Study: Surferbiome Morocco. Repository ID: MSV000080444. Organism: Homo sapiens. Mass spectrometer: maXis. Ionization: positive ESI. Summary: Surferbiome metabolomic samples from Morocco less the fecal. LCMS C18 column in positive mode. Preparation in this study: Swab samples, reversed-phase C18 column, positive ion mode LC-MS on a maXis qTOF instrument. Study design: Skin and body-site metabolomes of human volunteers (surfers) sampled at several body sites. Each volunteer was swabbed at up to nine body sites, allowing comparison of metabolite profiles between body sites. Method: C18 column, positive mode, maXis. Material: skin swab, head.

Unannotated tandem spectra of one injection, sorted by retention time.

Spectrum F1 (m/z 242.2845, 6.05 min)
+, <5% at m/z 99.0446.
++, 5-25% at m/z 83.0884; 97.0662; 105.0362; 133.0958; 154.9451; 194.0230; 210.0728; 225.1915; 238.2111.
++++, >60% at m/z 242.2831.

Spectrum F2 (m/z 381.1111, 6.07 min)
++, 5-25% at m/z 107.0815; 112.1198; 149.0632; 175.0186; 197.1508; 213.1063; 237.2151; 280.9427; 319.2525; 321.2840; 363.3560; 365.2571; 365.3405.
++++, >60% at m/z 381.1119.

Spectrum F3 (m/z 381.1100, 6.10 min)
++, 5-25% at m/z 95.0864; 121.1041; 140.1425; 184.0689; 195.1212; 198.1174; 244.2096; 325.8641; 339.2148; 349.1354; 360.0207; 361.6634; 379.2931.
++++, >60% at m/z 381.1096.

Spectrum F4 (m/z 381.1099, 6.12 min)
++, 5-25% at m/z 101.0809; 135.0939; 150.1451; 159.1151; 185.0197; 195.0600; 209.1173; 249.1901; 300.9388; 343.2400; 363.3102; 365.1840; 365.2643.
++++, >60% at m/z 381.1081.

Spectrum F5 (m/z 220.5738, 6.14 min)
++, 5-25% at m/z 81.0356; 95.0885; 123.1167; 147.9756; 167.0313; 178.9487; 210.0661; 215.0281.
+++, 25-60% at m/z 160.9907; 179.0002; 197.0147; 209.0671.
++++, >60% at m/z 105.0338; 163.0773.

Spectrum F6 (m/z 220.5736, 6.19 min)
+++, 25-60% at m/z 106.0372; 121.0977; 126.9778; 141.0951; 161.9994; 163.0738; 179.0016; 197.0115; 212.9902; 216.0270; 218.0716.
++++, >60% at m/z 105.0328; 160.9913; 209.0679.

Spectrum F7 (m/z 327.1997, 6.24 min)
+++, 25-60% at m/z 81.0682; 83.0829; 91.0528; 93.0657; 109.0992; 125.1385; 137.1370; 169.1225; 185.0267; 205.1859; 225.0839; 235.2075; 295.2172.
++++, >60% at m/z 327.2012.

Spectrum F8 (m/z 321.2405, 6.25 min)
++, 5-25% at m/z 97.1003; 165.1445; 175.1469; 183.1383; 186.1572; 189.1632; 226.9161; 245.2320; 263.2343; 266.1549; 281.2480; 319.2187; 319.2808.
++++, >60% at m/z 321.2403.

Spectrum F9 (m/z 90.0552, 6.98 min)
+++, 25-60% at m/z 90.0718.
++++, >60% at m/z 90.0567.

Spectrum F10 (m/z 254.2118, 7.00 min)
++, 5-25% at m/z 97.1080; 119.0873; 127.0767; 135.1151; 147.1121; 178.8266; 189.1751; 209.1352; 209.1610; 217.2066; 219.1269; 226.2106; 238.1504.
++++, >60% at m/z 254.2120.

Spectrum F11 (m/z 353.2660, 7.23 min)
+, <5% at m/z 100.0762; 160.9587; 203.1327; 265.1799; 318.2271; 334.3066; 339.1608; 349.3380.
++, 5-25% at m/z 159.1279; 295.1924; 313.2023; 331.2281; 351.2687.
++++, >60% at m/z 353.2659.

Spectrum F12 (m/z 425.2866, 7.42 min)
+, <5% at m/z 88.0475; 234.1023.
++, 5-25% at m/z 141.0998; 167.0480; 180.9890; 187.1132; 192.1143; 195.1767; 293.1110; 407.3231; 407.3723; 423.3051; 423.3301.
++++, >60% at m/z 425.2894.

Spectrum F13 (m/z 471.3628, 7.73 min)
++, 5-25% at m/z 95.0840; 112.0924; 130.1620; 137.0955; 157.0899; 213.1151; 215.1776; 296.2749; 309.2816; 328.1980; 425.3412; 453.3357; 469.3673.
++++, >60% at m/z 471.3656.

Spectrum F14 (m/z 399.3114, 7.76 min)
++, 5-25% at m/z 97.0667; 107.0692; 124.1134; 160.1224; 177.1724; 383.3308; 397.4629.
+++, 25-60% at m/z 125.0617; 239.2395; 381.2976; 382.4055; 397.2798.
++++, >60% at m/z 143.0710; 399.3066.

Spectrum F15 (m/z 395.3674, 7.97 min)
++, 5-25% at m/z 95.0878; 105.0739; 111.1162; 145.1025; 157.0997; 159.1183; 161.1353; 187.1459; 266.1472; 269.2199; 285.2577; 299.2757.
+++, 25-60% at m/z 393.3499.
++++, >60% at m/z 395.3658.

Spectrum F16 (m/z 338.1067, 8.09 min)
++, 5-25% at m/z 98.9824; 170.1976; 177.2244; 190.8521; 197.1567; 287.0942; 288.1697; 294.2141; 297.2848; 317.2316; 319.2602; 329.9872.
+++, 25-60% at m/z 336.2477.
++++, >60% at m/z 338.1065.

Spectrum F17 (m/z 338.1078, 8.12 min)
+++, 25-60% at m/z 83.0849; 98.9874; 101.0610; 112.0357; 131.0945; 134.0955; 199.1854; 207.1759; 241.1414; 253.0622; 304.9703; 335.8411; 336.2946.
++++, >60% at m/z 336.2515.

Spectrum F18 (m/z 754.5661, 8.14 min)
++, 5-25% at m/z 97.0644; 263.8445; 280.2235; 310.2820; 314.2625; 441.3870; 752.6123.
+++, 25-60% at m/z 103.0734; 241.2122; 311.2882; 661.4918; 751.4888.
++++, >60% at m/z 309.2778; 754.5624.

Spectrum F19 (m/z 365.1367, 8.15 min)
++, 5-25% at m/z 93.0735; 98.9813; 117.0866; 165.1649; 168.1315; 182.7957; 219.2030; 250.1672; 272.8845; 278.2602; 304.2240; 363.2423; 363.3029.
++++, >60% at m/z 365.1322.

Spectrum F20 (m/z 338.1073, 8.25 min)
++, 5-25% at m/z 149.0951; 157.1308; 189.0877; 219.2094; 247.8528; 277.3100; 296.0832; 313.2787; 336.2863; 336.3245.
+++, 25-60% at m/z 294.2048; 303.8089; 336.2484.
++++, >60% at m/z 338.1056.

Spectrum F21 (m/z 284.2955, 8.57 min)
++, 5-25% at m/z 123.0840; 123.1105; 165.9252; 237.1151; 238.8755; 266.2859; 270.2517.
+++, 25-60% at m/z 89.0562; 112.1118; 131.0904; 215.8906; 233.8996; 269.1808.
++++, >60% at m/z 284.2932.

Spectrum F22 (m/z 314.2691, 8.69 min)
++, 5-25% at m/z 90.0524; 105.0332; 106.0557; 114.0841; 132.1040; 254.2112; 254.2378; 263.1385; 272.2217; 312.2592; 312.3716; 314.2658.
+++, 25-60% at m/z 150.0639.
++++, >60% at m/z 149.0607.

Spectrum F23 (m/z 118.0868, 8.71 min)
++, 5-25% at m/z 117.9706; 118.1067.
++++, >60% at m/z 118.0880.

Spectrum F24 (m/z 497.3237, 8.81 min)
++, 5-25% at m/z 127.1530; 188.1077; 191.1106; 193.1635; 201.1491; 214.1555; 233.1763; 283.1739; 318.7955; 336.7934; 385.3480; 462.2906; 495.3295.
++++, >60% at m/z 497.3213.

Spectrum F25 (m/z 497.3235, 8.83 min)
++, 5-25% at m/z 95.0635; 122.0669; 149.0610; 199.0033; 232.1420; 276.0269; 299.3106; 302.8116; 313.2856; 337.1082; 378.0499; 437.0458; 463.0384.
++++, >60% at m/z 497.3238.

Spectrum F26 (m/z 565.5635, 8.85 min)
++, 5-25% at m/z 117.0911; 149.0999; 175.1326; 194.1121; 251.1254; 281.2960; 283.2808; 299.3079; 309.3276; 311.3152; 563.4211.
++++, >60% at m/z 282.2765; 310.3079; 565.5609.

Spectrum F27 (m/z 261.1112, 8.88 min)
++, 5-25% at m/z 85.0645; 90.9912; 123.9188; 149.0975; 165.8993; 190.0017; 210.8781; 218.1452; 218.8298; 220.8548; 225.1056; 234.1394; 244.0709.
++++, >60% at m/z 261.1086.

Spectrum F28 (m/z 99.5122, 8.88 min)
++, 5-25% at m/z 95.2574.
++++, >60% at m/z 97.0082; 99.5101.

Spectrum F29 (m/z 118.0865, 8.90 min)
++, 5-25% at m/z 91.0518; 100.0763.
++++, >60% at m/z 118.0869.

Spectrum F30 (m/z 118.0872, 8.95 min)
++, 5-25% at m/z 98.0010.
++++, >60% at m/z 118.0876.

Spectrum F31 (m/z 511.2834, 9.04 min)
+++, 25-60% at m/z 117.0955; 143.0432; 205.1411; 206.1503; 207.2220; 241.1386; 311.1639; 312.2766; 363.8003; 365.1438; 457.3368; 509.3356.
++++, >60% at m/z 142.9398; 511.2892.

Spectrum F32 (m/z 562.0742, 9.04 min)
++, 5-25% at m/z 157.1064; 204.1628; 371.2491; 505.3378.
+++, 25-60% at m/z 233.1757; 282.2829; 313.1976; 337.1047; 447.2853; 559.4266; 560.4163.
++++, >60% at m/z 117.0910; 559.5122; 560.5178.

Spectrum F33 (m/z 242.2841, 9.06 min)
+, <5% at m/z 220.0607; 224.0896.
++, 5-25% at m/z 85.1030; 106.9480; 109.1010; 149.0853; 207.1590; 222.0291; 225.1652.
++++, >60% at m/z 242.2827.

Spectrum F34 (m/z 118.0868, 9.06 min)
++, 5-25% at m/z 117.0631; 117.9531; 118.1252; 118.1605.
++++, >60% at m/z 118.0868.

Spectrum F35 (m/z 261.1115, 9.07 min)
++, 5-25% at m/z 107.0834; 127.0251; 167.8561; 189.1258; 191.1213; 207.0731; 210.1598; 216.1589; 243.1089; 243.1802; 244.0956; 244.1484; 258.7995.
++++, >60% at m/z 261.1114.

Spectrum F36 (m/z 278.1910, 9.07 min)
++, 5-25% at m/z 117.0683; 179.0870; 189.0793; 190.0784; 195.9805; 218.1010; 233.1313; 234.1352; 236.0535; 260.1477.
+++, 25-60% at m/z 91.0547; 105.0720; 205.1075.
++++, >60% at m/z 278.1877.

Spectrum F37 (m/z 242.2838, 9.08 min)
+, <5% at m/z 163.0211.
++, 5-25% at m/z 132.8738; 171.9998; 191.1379; 215.0615; 216.0918; 223.1355; 223.2008; 225.0997; 226.1897; 239.9793.
++++, >60% at m/z 242.2831.

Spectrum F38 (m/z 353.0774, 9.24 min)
+++, 25-60% at m/z 101.0572; 115.1120; 151.0997; 184.8959; 203.8647; 231.1860; 265.1059; 310.3089; 313.1309; 328.8076; 335.2772; 351.1456; 351.2362.
++++, >60% at m/z 351.2118.

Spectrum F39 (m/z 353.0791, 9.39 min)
++++, >60% at m/z 100.0744; 116.0524; 117.0934; 152.0993; 191.9028; 196.2229; 209.0893; 252.1212; 277.1314; 335.2373; 351.0825; 351.1756; 351.2161; 351.2603.

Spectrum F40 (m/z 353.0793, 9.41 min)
+++, 25-60% at m/z 101.0972; 174.0579; 177.0527; 199.9526; 254.1391; 333.1949; 334.3171; 336.1880; 337.2058; 337.3116; 338.1154; 351.1125.
++++, >60% at m/z 351.2198; 353.0762.

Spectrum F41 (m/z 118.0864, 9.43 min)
++, 5-25% at m/z 100.0783; 100.1062; 103.9332.
++++, >60% at m/z 118.0854.

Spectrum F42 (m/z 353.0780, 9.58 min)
+++, 25-60% at m/z 116.1123; 125.0611; 201.1263; 291.1099.
++++, >60% at m/z 178.1281; 196.9698; 285.0265; 306.0756; 331.3031; 351.0934; 351.1207; 351.1843; 351.2169; 353.0770.

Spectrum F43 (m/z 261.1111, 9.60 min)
++, 5-25% at m/z 83.9297.
+++, 25-60% at m/z 125.1189; 175.0346; 185.0120; 207.1360.
++++, >60% at m/z 149.9458; 203.0677; 205.1040; 209.1580; 225.1115; 227.1589; 243.1399; 252.7209; 254.9443.

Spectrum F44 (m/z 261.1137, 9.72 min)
+++, 25-60% at m/z 206.2219.
++++, >60% at m/z 75.0069; 93.0720; 205.0731; 206.9934; 218.1367; 218.8625; 225.1502; 226.1633; 233.9025; 243.1281.

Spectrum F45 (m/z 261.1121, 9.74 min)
+++, 25-60% at m/z 105.0753; 125.0968; 259.3117.
++++, >60% at m/z 103.9838; 153.9598; 192.1011; 224.0928; 227.0217.

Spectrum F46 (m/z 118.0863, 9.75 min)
+++, 25-60% at m/z 94.1161.
++++, >60% at m/z 118.0864.

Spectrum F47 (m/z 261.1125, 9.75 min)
+++, 25-60% at m/z 99.0785; 133.1030; 182.0496; 214.1062.
++++, >60% at m/z 123.0837; 139.0696; 151.1141; 152.0785; 204.1712; 207.1104; 209.7767; 215.1372; 223.1710; 226.1656.

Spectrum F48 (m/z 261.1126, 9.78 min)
+++, 25-60% at m/z 183.1457; 209.1581; 218.1422; 227.1294; 259.0779; 259.2827.
++++, >60% at m/z 90.9741; 123.0815; 136.0294; 157.9442; 176.1226; 192.1589; 220.0490; 227.1653.

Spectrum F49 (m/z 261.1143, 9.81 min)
+, <5% at m/z 87.9657.
++, 5-25% at m/z 151.1484; 176.1438; 209.1554; 220.8874; 227.1686; 231.0984.
++++, >60% at m/z 261.1114.

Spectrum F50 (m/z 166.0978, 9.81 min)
+++, 25-60% at m/z 125.0701; 125.0856; 148.0822.
++++, >60% at m/z 124.0879; 166.0969.

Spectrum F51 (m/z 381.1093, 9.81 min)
+++, 25-60% at m/z 133.0779; 159.1056; 179.1059; 229.2045; 239.1671; 338.3363; 340.1800; 379.3461.
++++, >60% at m/z 173.1594; 195.1217; 282.8192; 335.2760; 337.2056; 363.3018.

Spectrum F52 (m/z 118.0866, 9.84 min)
++, 5-25% at m/z 100.1081; 113.5559.
++++, >60% at m/z 118.0855.

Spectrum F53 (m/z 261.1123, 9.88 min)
++, 5-25% at m/z 90.9817; 105.0690; 160.1050; 173.1121; 190.9646; 197.1510; 216.8257; 221.0762; 245.1993; 259.1225.
+++, 25-60% at m/z 170.1302; 220.1432; 246.0468.
++++, >60% at m/z 261.1147.

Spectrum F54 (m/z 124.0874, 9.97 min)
++, 5-25% at m/z 76.8726; 84.9746; 97.0274; 97.9578; 100.0168; 100.0347; 102.9667; 106.9441; 115.9640; 116.0139; 116.9701; 117.9619.
+++, 25-60% at m/z 84.9597.
++++, >60% at m/z 124.0874.

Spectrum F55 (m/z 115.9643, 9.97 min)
++, 5-25% at m/z 74.9387; 91.9495; 92.0143; 92.9473; 98.9571; 106.0189.
++++, >60% at m/z 115.9639.

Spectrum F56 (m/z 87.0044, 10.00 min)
+, <5% at m/z 74.9811.
++, 5-25% at m/z 78.0010; 85.0042.
++++, >60% at m/z 87.0046.

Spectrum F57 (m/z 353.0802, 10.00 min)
+++, 25-60% at m/z 141.9589; 158.8326; 202.1033; 213.8798; 230.8933; 280.8939; 285.1714; 314.8152; 327.1664; 332.0677; 335.2304; 351.1648.
++++, >60% at m/z 230.1374; 353.0792.
